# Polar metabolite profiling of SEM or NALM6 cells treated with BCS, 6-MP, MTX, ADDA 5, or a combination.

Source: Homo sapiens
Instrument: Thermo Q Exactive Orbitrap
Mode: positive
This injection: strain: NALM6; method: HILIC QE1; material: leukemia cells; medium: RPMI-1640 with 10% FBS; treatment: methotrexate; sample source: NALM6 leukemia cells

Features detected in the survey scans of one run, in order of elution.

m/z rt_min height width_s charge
211.107 2.40 1.8e5 26 -
120.102 2.40 1.7e5 24 -
181.060 2.40 1.6e5 19 -
136.075 2.40 1.2e5 8 -
178.097 2.43 6.9e5 11 -
176.081 2.43 4.8e5 11 -
125.092 2.43 4.6e5 11 -
196.096 2.43 3.7e5 14 -
237.098 2.43 3.7e5 8 -
222.087 2.43 2.7e5 19 -
212.149 2.43 2.5e5 13 -
208.016 2.43 1.9e5 16 -
98.047 2.43 1.9e5 13 -
554.107 2.45 8.6e5 22 1
278.113 2.45 4.6e5 22 -
295.092 2.45 4.3e5 27 -
184.060 2.45 4.2e5 18 -
107.060 2.45 3.7e5 57 -
404.031 2.45 2.8e5 16 -
233.092 2.45 2.7e5 45 -
333.155 2.45 2.5e5 32 -
119.060 2.45 2.0e5 27 -
274.274 2.45 1.9e5 19 -
311.087 2.45 1.7e5 13 -
414.005 2.45 1.3e5 14 -
247.119 2.45 1.3e5 16 -
139.086 2.48 7.8e5 14 -
124.123 2.48 6.0e5 21 -
135.055 2.48 3.9e5 19 -
249.087 2.48 3.2e5 19 -
124.097 2.48 3.0e5 13 -
393.069 2.48 2.4e5 13 -
152.070 2.48 2.3e5 24 -
408.139 2.48 2.3e5 19 -
181.097 2.48 2.1e5 30 -
117.102 2.48 2.0e5 97 -
191.081 2.48 1.7e5 18 -
156.138 2.48 1.5e5 14 -
235.107 2.48 1.5e5 11 -
210.087 2.48 1.4e5 16 -
210.069 2.51 8.4e5 14 -
114.066 2.51 8.3e5 59 -
138.066 2.51 8.0e5 73 -
167.088 2.51 7.6e5 13 -
99.055 2.51 6.1e5 56 -
138.078 2.51 6.0e5 11 -
163.097 2.51 5.6e5 13 -
221.092 2.51 5.0e5 13 -
178.108 2.51 5.0e5 88 -
76.039 2.51 4.2e5 14 -
236.103 2.51 2.9e5 21 -
217.108 2.51 2.6e5 11 -
221.169 2.51 2.6e5 8 -
135.080 2.51 1.9e5 13 -
84.055 2.51 1.8e5 16 -
167.092 2.53 6.1e5 29 -
206.092 2.56 6.3e5 24 -
208.108 2.56 5.7e5 16 -
224.102 2.56 4.6e5 14 -
73.076 2.56 4.0e5 16 -
102.066 2.56 2.9e5 14 -
110.071 2.56 2.8e5 24 -
199.071 2.56 2.5e5 11 -
240.097 2.56 2.3e5 19 -
238.118 2.56 2.1e5 42 -
242.113 2.56 1.8e5 10 -
103.050 2.56 1.6e5 6 -
91.050 2.56 1.6e5 11 -
183.087 2.56 1.3e5 11 -
352.113 2.56 1.2e5 10 -
254.113 2.56 1.1e5 19 -
212.055 2.59 9.4e5 24 -
417.020 2.59 7.7e5 22 -
120.068 2.59 7.1e5 16 -
122.071 2.59 6.4e5 35 -
267.097 2.59 6.1e5 16 -
524.096 2.59 5.5e5 29 -
138.055 2.59 5.3e5 19 -
112.087 2.59 5.2e5 11 -
167.072 2.59 4.4e5 14 -
170.117 2.59 3.1e5 29 -
167.024 2.59 3.1e5 10 -
475.073 2.59 2.8e5 21 -
226.118 2.59 2.6e5 13 -
193.060 2.59 2.3e5 66 -
160.075 2.59 2.3e5 10 -
239.078 2.59 1.9e5 8 -
195.087 2.59 1.5e5 13 -
166.074 2.59 1.5e5 10 -
139.098 2.59 1.5e5 13 -
181.026 2.61 5.8e5 11 -
87.055 2.61 3.6e5 45 -
127.086 2.61 3.1e5 19 -
89.059 2.61 2.4e5 11 -
169.133 2.61 1.8e5 10 -
157.133 2.61 1.5e5 11 -
147.091 2.61 1.4e5 14 -
189.113 2.64 9.3e5 13 -
168.123 2.64 6.0e5 11 -
117.066 2.64 5.9e5 13 -
138.091 2.64 5.7e5 13 -
87.091 2.64 5.0e5 10 -
144.076 2.64 2.7e5 26 -
119.081 2.64 2.2e5 41 -
129.065 2.64 2.0e5 18 -
165.113 2.64 2.0e5 81 -
101.034 2.64 1.8e5 24 -
188.128 2.64 1.8e5 10 -
124.102 2.64 1.1e5 16 -
355.005 2.67 8.1e5 18 -
351.064 2.67 3.7e5 19 -
151.050 2.67 3.3e5 24 -
127.050 2.67 2.3e5 53 -
152.034 2.67 1.6e5 8 -
199.107 2.69 8.0e5 19 -
229.070 2.69 4.7e5 11 -
130.086 2.69 4.2e5 16 -
225.086 2.72 8.6e5 18 -
518.256 2.72 6.8e5 19 1
721.506 2.72 6.0e5 30 -
283.092 2.72 5.5e5 16 -
491.104 2.72 4.7e5 30 -
126.102 2.72 3.6e5 8 -
196.108 2.72 3.4e5 40 -
790.621 2.72 3.1e5 16 -
438.220 2.72 3.1e5 37 -
109.076 2.72 2.5e5 49 -
444.379 2.72 2.5e5 48 -
631.078 2.72 2.2e5 19 -
537.191 2.72 2.2e5 22 -
237.086 2.72 2.0e5 37 -
352.113 2.72 2.0e5 24 -
461.358 2.72 2.0e5 22 -
437.166 2.72 2.0e5 26 -
123.447 2.72 1.8e5 18 -
341.043 2.72 1.8e5 11 -
796.583 2.72 1.5e5 10 -
745.556 2.72 1.5e5 11 -
324.118 2.72 1.4e5 19 -
736.573 2.72 1.4e5 22 -
559.058 2.72 1.3e5 13 -
142.122 2.72 1.3e5 13 -
428.384 2.72 1.2e5 14 -
81.394 2.72 1.1e5 8 -
268.129 2.75 6.7e5 21 -
155.092 2.75 5.9e5 102 -
227.102 2.75 5.7e5 32 -
154.097 2.75 4.0e5 16 -
103.086 2.75 3.5e5 34 -
182.092 2.75 3.3e5 30 -
115.050 2.75 3.1e5 59 -
394.124 2.75 3.0e5 32 -
124.097 2.75 3.0e5 16 -
142.097 2.75 3.0e5 27 -
324.064 2.75 2.9e5 14 -
280.128 2.75 2.3e5 37 -
226.070 2.75 2.3e5 27 -
307.038 2.75 2.2e5 16 -
219.124 2.75 2.1e5 11 -
277.129 2.75 1.9e5 13 -
468.106 2.75 1.6e5 24 -
192.076 2.75 1.6e5 18 -
110.060 2.75 1.5e5 14 -
87.399 2.75 1.2e5 6 -
85.076 2.77 5.6e5 27 -
246.169 2.77 4.5e5 14 -
208.154 2.77 3.6e5 16 -
659.074 2.77 3.2e5 32 -
548.061 2.77 3.2e5 24 -
386.162 2.77 2.9e5 21 -
278.074 2.77 2.7e5 10 -
207.124 2.77 2.7e5 18 -
113.107 2.77 2.5e5 34 -
298.139 2.77 2.4e5 26 -
363.166 2.77 1.7e5 19 -
118.065 2.77 1.6e5 16 -
254.107 2.77 1.4e5 13 -
367.059 2.77 1.4e5 14 -
775.602 2.77 1.2e5 16 -
234.148 2.77 1.2e5 16 -
203.175 2.80 1.9e5 14 -
355.063 2.80 1.6e5 11 -
451.026 2.80 1.6e5 14 -
413.021 2.80 1.5e5 18 -
465.074 2.80 1.3e5 11 -
167.092 2.83 6.6e5 37 -
418.069 2.83 5.0e5 19 -
327.118 2.83 4.8e5 29 -
371.108 2.83 4.5e5 27 -
170.044 2.83 3.0e5 29 -
164.082 2.83 2.8e5 26 -
522.251 2.83 2.1e5 11 -
472.915 2.83 1.6e5 14 -
410.374 2.83 1.5e5 13 -
492.013 2.83 1.5e5 19 -
211.071 2.85 7.8e5 16 -
443.092 2.85 6.0e5 21 1
212.102 2.85 5.0e5 32 -
152.082 2.85 3.7e5 22 -
239.102 2.85 3.4e5 21 -
197.103 2.85 3.1e5 62 -
210.087 2.85 2.3e5 29 -
134.081 2.85 2.2e5 8 -
329.134 2.85 2.1e5 18 -
181.108 2.85 2.1e5 37 -
188.055 2.85 2.0e5 13 -
471.035 2.85 2.0e5 38 -
157.060 2.85 1.5e5 19 -
96.044 2.88 1.9e5 10 -
150.102 2.88 1.7e5 49 -
89.071 2.91 1.9e5 25 -
180.113 2.91 1.6e5 8 -
190.061 2.91 1.6e5 10 -
223.071 2.91 1.4e5 13 -
282.108 2.91 1.2e5 8 -
166.108 2.93 6.0e5 93 -
228.097 2.93 5.2e5 14 -
120.047 2.93 3.8e5 11 -
80.020 2.93 3.3e5 14 -
200.055 2.93 3.1e5 6 -
102.091 2.93 2.3e5 66 -
152.016 2.93 1.7e5 83 -
349.096 2.93 1.7e5 26 -
255.097 2.93 1.6e5 67 -
221.055 2.93 1.6e5 46 -
90.055 2.93 1.4e5 10 -
135.080 2.93 1.4e5 45 -
297.107 2.96 7.1e5 32 1
240.079 2.96 6.0e5 14 -
353.116 2.96 4.1e5 33 -
194.092 2.96 3.9e5 38 -
411.096 2.96 3.6e5 26 -
478.952 2.96 2.9e5 41 -
253.081 2.96 2.4e5 40 -
299.087 2.96 2.4e5 26 -
234.133 2.96 2.4e5 32 -
284.124 2.96 1.7e5 37 -
255.108 2.96 1.7e5 13 -
311.123 2.96 1.5e5 27 -
474.009 2.96 1.4e5 43 -
72.068 2.99 8.1e5 18 -
257.112 2.99 5.8e5 33 -
202.180 2.99 3.5e5 19 -
142.061 2.99 1.7e5 24 -
383.073 2.99 1.5e5 11 -
239.138 2.99 1.4e5 14 -
308.123 2.99 1.4e5 18 -
135.101 2.99 1.3e5 27 -
548.228 2.99 1.2e5 10 -
200.091 2.99 1.1e5 16 -
126.066 3.01 4.4e5 59 -
184.108 3.01 3.6e5 14 -
878.877 3.01 3.3e5 17 -
235.069 3.01 3.1e5 13 -
192.086 3.01 2.5e5 37 -
183.087 3.01 2.0e5 24 -
445.176 3.01 2.0e5 72 -
396.139 3.01 1.8e5 43 -
563.053 3.01 1.7e5 16 -
115.086 3.01 1.7e5 25 -
354.074 3.01 1.6e5 16 -
342.129 3.01 1.6e5 18 -
484.253 3.01 1.5e5 18 -
256.129 3.01 1.3e5 29 -
772.619 3.01 1.3e5 14 -
198.087 3.01 1.3e5 25 -
162.076 3.01 1.3e5 16 -
453.161 3.01 1.2e5 24 -
149.082 3.04 7.5e5 61 -
97.076 3.04 3.5e5 38 -
482.905 3.04 2.4e5 32 -
184.084 3.04 1.8e5 19 -
142.097 3.04 1.8e5 11 -
289.102 3.04 1.1e5 18 -
269.112 3.07 8.3e5 21 1
382.069 3.07 7.9e5 33 -
873.921 3.07 7.1e5 19 1
179.081 3.07 5.4e5 54 -
124.051 3.07 4.8e5 14 -
452.928 3.07 4.7e5 11 -
150.055 3.07 3.4e5 21 -
215.066 3.07 3.3e5 38 -
216.086 3.07 3.3e5 22 -
316.041 3.07 2.3e5 40 -
460.041 3.07 2.0e5 19 -
147.076 3.07 1.9e5 14 -
286.139 3.07 1.7e5 16 -
100.039 3.07 1.4e5 13 -
240.097 3.07 1.4e5 16 -
129.065 3.07 1.4e5 32 -
244.081 3.07 1.3e5 19 -
131.085 3.07 1.3e5 14 -
101.066 3.07 1.1e5 21 -
104.107 3.07 1.1e5 10 -
227.048 3.09 5.8e5 46 -
257.062 3.09 4.5e5 43 -
257.065 3.09 4.0e5 14 -
199.071 3.09 2.7e5 16 -
228.086 3.12 1.8e5 16 -
350.157 3.12 1.7e5 97 -
116.070 3.12 1.7e5 135 -
421.334 3.12 1.1e5 16 -
185.080 3.15 4.7e5 17 -
451.936 3.15 4.5e5 22 -
202.108 3.15 4.5e5 32 -
217.081 3.15 2.9e5 14 -
285.107 3.15 2.8e5 91 -
207.074 3.15 2.4e5 11 -
289.065 3.15 2.4e5 16 -
479.945 3.15 2.4e5 32 -
211.053 3.15 2.4e5 35 -
378.075 3.15 2.4e5 57 -
168.078 3.15 2.0e5 19 -
172.133 3.15 2.0e5 21 -
144.076 3.15 1.7e5 14 -
243.043 3.15 1.7e5 24 -
381.170 3.15 1.6e5 87 -
169.086 3.15 1.4e5 8 -
200.183 3.15 1.3e5 8 -
502.242 3.15 1.3e5 18 -
225.032 3.15 1.0e5 11 -
180.096 3.15 1.0e5 17 -
139.086 3.17 7.9e5 16 -
153.065 3.17 7.3e5 37 -
259.081 3.17 7.2e5 46 -
140.070 3.17 6.9e5 13 -
329.097 3.17 4.4e5 19 -
846.904 3.17 3.7e5 19 -
193.077 3.17 3.4e5 11 -
229.118 3.17 2.8e5 16 -
263.069 3.17 2.6e5 14 -
211.088 3.17 2.6e5 16 -
146.117 3.17 1.4e5 13 -
159.157 3.17 1.3e5 14 -
254.113 3.17 1.3e5 22 -
168.088 3.17 1.2e5 19 -
283.092 3.17 1.2e5 49 -
201.086 3.20 6.8e5 25 -
126.055 3.20 6.7e5 13 -
169.060 3.20 6.4e5 14 -
246.060 3.20 5.2e5 38 -
200.102 3.20 3.7e5 14 -
154.073 3.20 3.6e5 16 -
119.060 3.20 3.3e5 17 -
369.092 3.20 3.0e5 25 -
158.081 3.20 1.7e5 48 -
449.968 3.20 1.4e5 29 -
91.724 3.20 1.3e5 91 -
138.078 3.20 1.2e5 10 -
410.940 3.23 4.9e5 51 -
185.103 3.23 4.1e5 16 -
434.100 3.23 2.6e5 14 -
257.090 3.23 2.5e5 10 -
841.948 3.23 2.3e5 41 -
185.075 3.23 2.2e5 16 -
242.113 3.23 2.1e5 17 -
403.118 3.23 2.1e5 41 -
311.087 3.23 2.1e5 24 -
293.076 3.23 1.9e5 30 -
594.041 3.23 1.8e5 21 -
431.093 3.23 1.5e5 19 -
121.039 3.23 1.3e5 22 -
248.076 3.23 1.1e5 11 -
162.102 3.25 2.0e5 59 -
270.096 3.25 1.6e5 30 -
419.112 3.25 1.5e5 59 -
154.080 3.25 1.2e5 14 -
341.097 3.28 7.7e5 25 1
152.070 3.28 5.2e5 14 -
290.086 3.28 3.5e5 18 -
166.049 3.28 2.9e5 13 -
362.157 3.28 2.2e5 72 -
766.572 3.28 1.0e5 13 -
184.060 3.31 7.1e5 14 -
115.039 3.31 4.1e5 19 -
258.073 3.31 3.4e5 43 -
357.092 3.31 3.1e5 17 -
266.065 3.31 2.5e5 30 -
209.055 3.31 1.9e5 81 -
337.048 3.31 1.8e5 24 -
254.077 3.31 1.4e5 10 -
142.061 3.31 8.6e4 6 -
156.076 3.33 5.9e5 25 -
144.065 3.33 5.0e5 24 -
166.090 3.33 2.0e5 25 -
136.087 3.36 7.1e5 33 -
257.065 3.36 3.5e5 25 -
114.068 3.36 3.1e5 17 -
96.063 3.36 2.8e5 13 -
124.125 3.36 2.5e5 13 -
113.073 3.38 6.3e5 11 -
113.075 3.38 2.3e5 11 -
99.068 3.38 2.0e5 69 -
770.563 3.38 1.4e5 17 -
215.091 3.41 1.7e5 14 -
181.990 3.41 1.7e5 64 -
333.334 3.41 1.5e5 27 -
165.077 3.41 1.2e5 16 -
332.331 3.44 4.0e5 40 -
245.095 3.44 2.0e5 45 -
